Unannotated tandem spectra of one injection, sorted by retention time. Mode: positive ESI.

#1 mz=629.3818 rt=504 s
- very strong: 629.3752
- medium: 95.0845 / 185.8912 / 269.1789 / 307.1088 / 342.3738 / 345.9295 / 521.2921 / 522.0018 / 551.3792 / 563.3605 / 593.8693 / 600.4400 / 618.2739

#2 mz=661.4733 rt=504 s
- very strong: 661.4637
- strong: 207.0656 / 225.0751 / 226.0803 / 489.3214 / 549.3398 / 550.3353
- medium: 133.0648 / 243.0824 / 377.1915 / 437.2151 / 601.4323 / 658.4990 / 659.5037

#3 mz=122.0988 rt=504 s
- very strong: 106.0656 / 107.0726
- strong: 81.9664 / 91.0450 / 91.9893 / 92.0543 / 105.9804 / 106.9106 / 108.0682
- medium: 93.0557 / 118.0633
- weak: 91.0127

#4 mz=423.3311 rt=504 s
- very strong: 407.2916 / 408.2843
- strong: 157.0951 / 203.1473 / 220.1108 / 232.1200 / 264.9150 / 281.1395 / 293.8716 / 337.1973 / 337.2302 / 351.2401 / 365.2361 / 416.1517

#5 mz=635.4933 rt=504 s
- very strong: 353.2266 / 633.4411
- strong: 121.1016 / 151.0722 / 155.9224 / 158.9613 / 226.9517 / 295.1839 / 318.1620 / 337.1973 / 337.6579 / 380.0670 / 488.3046 / 632.4504

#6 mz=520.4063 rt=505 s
- very strong: 250.1416
- strong: 149.0970 / 163.1101 / 190.1226 / 208.1335 / 232.1352 / 251.1460 / 278.1401
- medium: 121.0999 / 148.1086 / 173.0908 / 209.1158 / 296.1505 / 408.2759

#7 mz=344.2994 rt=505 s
- very strong: 328.2621 / 344.2944
- strong: 329.2653
- medium: 230.1544 / 245.1807 / 314.2427
- weak: 174.0944 / 230.1258 / 244.1996 / 247.1721 / 258.1856 / 260.1999 / 288.2518 / 310.8309

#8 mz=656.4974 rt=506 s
- very strong: 179.0720 / 225.0708 / 320.1062 / 432.2295 / 434.2493 / 549.3373
- strong: 122.1023 / 129.9891 / 158.0944 / 414.2413 / 433.2296 / 531.2915 / 611.1873 / 619.4667

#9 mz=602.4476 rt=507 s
- very strong: 225.0755
- strong: 161.0602 / 179.0700 / 207.0644 / 545.3800 / 602.4390
- medium: 133.0649 / 180.0742 / 189.0545 / 321.1363 / 433.2546 / 490.3112 / 493.2772 / 546.3817

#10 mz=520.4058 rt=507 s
- very strong: 163.1102 / 191.1036 / 250.1433
- strong: 136.9932 / 164.1144 / 184.8914 / 208.1307 / 232.1367 / 250.0471 / 252.1538 / 278.1447 / 480.3146 / 517.3708 / 518.3741

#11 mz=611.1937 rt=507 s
- very strong: 239.0941 / 281.0493 / 285.0067 / 299.0635 / 355.0662
- strong: 147.0667 / 207.0267 / 221.0873 / 225.0419 / 266.9999 / 282.0571 / 300.0586 / 356.0786 / 400.9847

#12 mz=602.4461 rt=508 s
- very strong: 207.0651 / 225.0748 / 602.4398
- strong: 133.0639 / 161.0600 / 179.0694 / 189.0541 / 321.1338 / 490.3130 / 493.2721 / 545.3739 / 600.4192
- medium: 433.2535 / 491.3173

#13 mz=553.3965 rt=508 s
- very strong: 68.0517 / 109.0655 / 129.9868 / 199.0939 / 241.0894 / 258.9556 / 523.2842 / 545.3151 / 551.3440 / 551.3764
- strong: 181.0585 / 225.0425 / 425.9937 / 550.6240

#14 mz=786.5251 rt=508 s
- very strong: 254.1543 / 279.0842 / 300.1617 / 346.1603 / 726.4914 / 727.4897
- strong: 256.1779 / 272.1638 / 301.1572 / 318.1652 / 328.1527 / 347.1628 / 554.3404 / 672.4429

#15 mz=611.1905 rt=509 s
- very strong: 149.0486 / 221.0827 / 239.0955 / 266.9964 / 281.0480 / 299.0607 / 355.0677 / 356.0695 / 357.0668
- strong: 147.0645 / 268.9966 / 285.0089 / 300.0607 / 415.0406

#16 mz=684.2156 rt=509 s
- very strong: 149.0442 / 341.0199 / 359.0308
- strong: 147.0628 / 214.1319 / 266.9959 / 285.0101 / 285.6859 / 335.2153 / 355.0742 / 360.0270 / 392.2884 / 519.3484 / 646.3582

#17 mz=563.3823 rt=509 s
- very strong: 251.0527 / 561.3910
- strong: 151.1087 / 158.9577 / 165.0895 / 252.0585 / 307.1176 / 344.7640 / 357.1085 / 419.2309 / 476.2234 / 514.3671 / 560.1055 / 560.5206

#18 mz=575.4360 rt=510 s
- very strong: 463.3027 / 464.3027
- medium: 208.1189 / 307.1130 / 322.3576 / 333.1624 / 351.1771 / 401.2485 / 429.2866 / 431.4791 / 481.3888 / 497.2774 / 538.5416 / 573.4071

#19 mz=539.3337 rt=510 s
- very strong: 497.2782
- strong: 498.2819
- medium: 390.2103 / 441.2156 / 442.2216 / 499.2840 / 537.3535
- weak: 158.9640 / 188.1366 / 193.1960 / 208.1792 / 251.8122 / 385.1490 / 537.4250

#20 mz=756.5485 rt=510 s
- very strong: 216.1030 / 274.1432 / 320.1525 / 472.2678 / 532.3017 / 584.3898 / 644.4116 / 696.5141 / 697.5123
- strong: 228.1377 / 246.1535 / 321.1506 / 585.4028 / 645.4206

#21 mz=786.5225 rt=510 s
- very strong: 205.0893 / 273.1535 / 279.0952 / 291.1567 / 300.1585 / 302.1620 / 346.1640 / 347.1712 / 554.3393 / 614.3631 / 615.3649 / 666.4747 / 726.4782 / 727.4915

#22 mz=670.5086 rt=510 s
- very strong: 446.2507 / 558.3738 / 559.3707
- strong: 122.0979 / 179.0704 / 266.0141 / 283.2557 / 409.2657 / 428.2399 / 447.2686 / 527.9937 / 605.3535 / 667.4129 / 668.6581

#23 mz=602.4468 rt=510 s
- very strong: 207.0629 / 225.0754 / 490.3170 / 493.2778
- strong: 151.0800 / 161.1370 / 179.0682 / 228.1405 / 378.1843 / 433.2504 / 491.3183 / 545.3788 / 593.9077 / 600.4242

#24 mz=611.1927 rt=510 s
- very strong: 149.0427 / 221.0868 / 285.0096 / 299.0627 / 326.9623 / 355.0700
- strong: 239.0917 / 266.9975 / 281.0498 / 283.0421 / 286.0096 / 300.0588 / 356.0678 / 418.9967

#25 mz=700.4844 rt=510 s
- very strong: 700.4771
- strong: 228.1361 / 256.1309 / 302.1382 / 320.1496 / 528.3303 / 640.4469
- medium: 200.1444 / 274.1351 / 321.1454 / 322.1689 / 416.2057 / 529.3420 / 588.3591

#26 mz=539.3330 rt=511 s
- very strong: 441.2195 / 497.2768
- strong: 498.2792
- medium: 135.0086 / 158.9660 / 235.0494 / 259.1162 / 273.8030 / 330.7234 / 373.2382 / 438.8491 / 442.2214 / 499.2893 / 537.3461

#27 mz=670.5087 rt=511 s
- very strong: 670.5007
- strong: 446.2494 / 558.3774
- medium: 122.0965 / 334.1268 / 447.2557 / 559.3798
- weak: 175.0716 / 272.1227 / 316.1148 / 560.3782 / 667.4473 / 668.4116 / 668.4531

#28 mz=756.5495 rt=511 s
- very strong: 360.1426 / 472.2657 / 584.3901 / 585.4030 / 644.4108 / 696.5234
- strong: 145.0616 / 228.1369 / 247.1630 / 256.1303 / 342.1349 / 473.2605 / 532.2900 / 645.4221

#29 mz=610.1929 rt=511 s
- very strong: 281.0488 / 355.0706
- strong: 149.0457 / 221.0850 / 266.9986 / 282.0571 / 285.0084 / 299.0615 / 301.0641 / 326.9659 / 400.9904 / 607.4130
- medium: 147.0651 / 239.0918

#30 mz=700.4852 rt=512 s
- very strong: 256.1321 / 274.1430 / 320.1511 / 416.2026 / 528.3263 / 640.4556
- strong: 136.1140 / 183.0702 / 228.1395 / 229.1291 / 292.1572 / 302.1382 / 417.2154 / 641.4506

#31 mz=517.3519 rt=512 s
- very strong: 407.2398
- strong: 251.0452 / 363.1870
- medium: 109.0644 / 177.9458 / 194.1712 / 248.1246 / 250.2012 / 275.7892 / 295.1207 / 408.2493 / 412.2229 / 515.2441 / 515.3513

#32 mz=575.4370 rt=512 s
- very strong: 463.3024
- strong: 351.1768 / 464.3051
- medium: 465.3046
- weak: 122.0979 / 221.0441 / 239.0518 / 326.9009 / 333.1625 / 352.1856 / 379.1787 / 466.3219 / 495.7873 / 573.4340

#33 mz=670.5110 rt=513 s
- very strong: 334.1244 / 446.2484 / 558.3746 / 559.3719
- strong: 428.2379 / 447.2547 / 560.3825
- medium: 122.0957 / 250.0623 / 316.1133 / 448.2634 / 449.5237 / 622.3629 / 667.3892

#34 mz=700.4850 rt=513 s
- very strong: 320.1490 / 528.3307 / 640.4542
- strong: 228.1397 / 246.1446 / 256.1367 / 274.1468 / 292.1566 / 302.1382 / 321.1526 / 416.2031 / 529.3223 / 588.3478 / 589.3445

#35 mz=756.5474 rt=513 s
- very strong: 274.1422 / 472.2623 / 584.3860 / 644.4169 / 696.5157
- strong: 201.1264 / 247.1345 / 256.1330 / 292.1573 / 320.1520 / 360.1365 / 473.2620 / 585.3935 / 697.5184

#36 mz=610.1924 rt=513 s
- very strong: 147.0669 / 149.0436 / 221.0836 / 266.9996 / 281.0490 / 285.0104 / 299.0623 / 301.0609 / 355.0708 / 357.0718 / 608.4200
- strong: 267.9989 / 344.9742 / 356.0702

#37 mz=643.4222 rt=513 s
- very strong: 575.4230 / 576.4315
- strong: 351.1710 / 463.3093 / 464.2999 / 640.9300 / 641.4346
- medium: 115.0742 / 121.0160 / 151.1552 / 152.9985 / 191.0634 / 327.1457 / 333.3159

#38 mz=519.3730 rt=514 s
- very strong: 407.2396
- strong: 408.2415
- medium: 90.0525 / 130.0663 / 240.8238 / 258.1749 / 270.3032 / 295.1173 / 302.0444 / 344.2064 / 516.4182 / 517.3789
- weak: 392.2456 / 434.5273

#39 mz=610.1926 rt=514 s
- very strong: 355.0679 / 608.4152
- strong: 147.0658 / 148.0646 / 149.0435 / 222.0901 / 282.0491 / 285.0084 / 299.0641 / 356.0752 / 357.0695 / 400.9794
- medium: 224.0745 / 239.0986

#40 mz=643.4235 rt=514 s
- very strong: 575.4266
- strong: 576.4277 / 577.4352
- medium: 151.0354 / 463.3048 / 464.3058 / 559.6961 / 626.3467 / 640.0742 / 640.4388 / 640.9380 / 641.3864 / 641.4590 / 641.6996

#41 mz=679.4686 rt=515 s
- very strong: 124.0858 / 201.1283 / 320.1480 / 575.4266 / 676.4645 / 677.4436
- strong: 123.0912 / 151.1039 / 157.1232 / 168.1494 / 439.2072 / 567.3231 / 607.3962 / 675.4553

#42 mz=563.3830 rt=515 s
- very strong: 132.0783 / 423.7991 / 521.3605 / 561.3886
- strong: 122.0967 / 149.1360 / 158.9672 / 184.8939 / 189.1644 / 271.1383 / 421.2871 / 438.2943 / 515.3158 / 524.3733

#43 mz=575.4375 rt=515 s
- very strong: 463.3023
- strong: 351.1772 / 464.3050
- medium: 352.1822 / 465.3047
- weak: 239.0558 / 270.2421 / 333.1641 / 387.9690 / 463.2252 / 532.3478 / 573.3803 / 573.4238 / 573.4982

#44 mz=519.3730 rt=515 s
- very strong: 407.2408
- strong: 295.1146 / 408.2459 / 409.2394 / 463.2852 / 517.3744
- medium: 105.0706 / 161.1346 / 175.1426 / 185.1106 / 237.1473 / 283.1488 / 296.1450 / 517.4827

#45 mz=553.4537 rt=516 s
- very strong: 181.0499
- strong: 109.0646 / 125.0613 / 153.0541 / 550.6191
- medium: 57.0305 / 135.0428 / 164.0455 / 171.0655 / 182.0535 / 253.0805 / 313.1853 / 535.9725 / 551.3701

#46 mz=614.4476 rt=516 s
- very strong: 502.3122
- strong: 149.0438 / 221.0791 / 245.7195 / 283.0392 / 285.0089 / 356.0792 / 372.1707 / 391.1797 / 402.9771 / 480.3113 / 503.3087 / 611.4304 / 612.4136

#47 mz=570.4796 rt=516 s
- very strong: 181.0506
- strong: 109.0666 / 153.0540 / 463.3012
- medium: 46.0753 / 129.9870 / 135.0420 / 178.9747 / 182.0546 / 183.0573 / 199.0603 / 275.1648 / 513.3933 / 563.3895

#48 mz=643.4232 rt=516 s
- very strong: 575.4211 / 576.4276 / 640.4150
- strong: 94.0641 / 133.0845 / 135.0793 / 181.0630 / 199.1335 / 423.1888 / 437.1206 / 463.3010 / 474.3087 / 570.3554 / 574.3646

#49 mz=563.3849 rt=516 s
- very strong: 563.3767
- medium: 109.1011 / 333.2073 / 366.0938 / 422.3175 / 469.2873 / 486.1082 / 505.3349 / 509.6526 / 519.3542 / 560.3940 / 561.3901 / 561.4402 / 561.4781

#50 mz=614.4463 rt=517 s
- very strong: 502.3141
- strong: 390.1848 / 503.3190
- medium: 168.0668 / 287.0029 / 370.2599 / 372.1849 / 391.1833 / 458.1650 / 504.3116 / 558.3792 / 611.3757 / 612.4144 / 612.9103

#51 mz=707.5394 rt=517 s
- very strong: 122.0960
- strong: 418.2555 / 474.3142 / 530.3758 / 586.4230 / 704.5086 / 705.4923 / 707.5334
- medium: 107.0754 / 328.0602 / 334.2032 / 362.1926 / 419.2407 / 495.2736

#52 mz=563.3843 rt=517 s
- very strong: 155.0685 / 225.1263 / 226.9553 / 239.2728 / 319.2846 / 406.4962 / 465.2727 / 502.3903 / 524.4143 / 532.3014 / 549.1891 / 560.8550 / 561.3029 / 561.4001

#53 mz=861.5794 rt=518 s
- very strong: 859.6222 / 861.5714
- strong: 175.1109 / 261.1125 / 351.1131 / 605.7086 / 688.4227 / 689.4290 / 746.4918 / 802.5421 / 802.8484 / 803.5681 / 858.5860 / 859.5382

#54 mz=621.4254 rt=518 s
- very strong: 619.4112 / 619.4601
- strong: 142.9881 / 151.0745 / 182.0900 / 248.8741 / 398.1766 / 420.2582 / 426.3227 / 568.0045 / 601.4740 / 602.1038 / 618.4099 / 619.6452

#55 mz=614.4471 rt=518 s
- very strong: 614.4407
- strong: 502.3140
- medium: 120.0873 / 150.0488 / 227.2095 / 281.0525 / 299.0631 / 355.0552 / 503.3182 / 504.3239 / 611.4078 / 611.4549 / 611.5170 / 612.3934

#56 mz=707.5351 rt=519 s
- very strong: 122.0963
- strong: 123.0960 / 474.3129
- medium: 124.0844 / 347.0555 / 362.1916 / 418.2505 / 486.2000 / 530.3674 / 531.3764 / 586.4465 / 598.3156 / 704.5167 / 705.5082

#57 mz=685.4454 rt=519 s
- very strong: 685.4370
- strong: 362.1912 / 475.3141 / 530.3793 / 570.7351 / 683.4290 / 683.5278
- medium: 102.1251 / 197.1107 / 263.1264 / 459.1794 / 474.3114 / 562.3973 / 649.3829

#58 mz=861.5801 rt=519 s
- very strong: 861.5714
- strong: 197.0911 / 259.1255 / 260.1036 / 261.1157 / 311.1087 / 460.2932 / 691.4330 / 801.5569 / 802.5333 / 858.5970 / 859.5701 / 859.6606 / 859.7073

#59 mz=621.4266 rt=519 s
- very strong: 621.4194
- strong: 619.4150
- medium: 161.1193 / 184.8938 / 239.1034 / 253.0423 / 304.1059 / 333.2033 / 367.3397 / 411.1563 / 437.4321 / 531.3604 / 617.9717 / 619.8879

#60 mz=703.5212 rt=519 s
- very strong: 122.0956 / 701.4928
- strong: 216.1470 / 380.2000 / 701.4359
- medium: 262.1459 / 311.0099 / 365.2865 / 367.1286 / 405.2372 / 479.2593 / 589.3619 / 592.4244 / 594.4042

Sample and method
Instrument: maXis
Dose: 10 µM
Run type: standard
Extract: methanol
Project: NIH Pharmacologically Active Library
Repository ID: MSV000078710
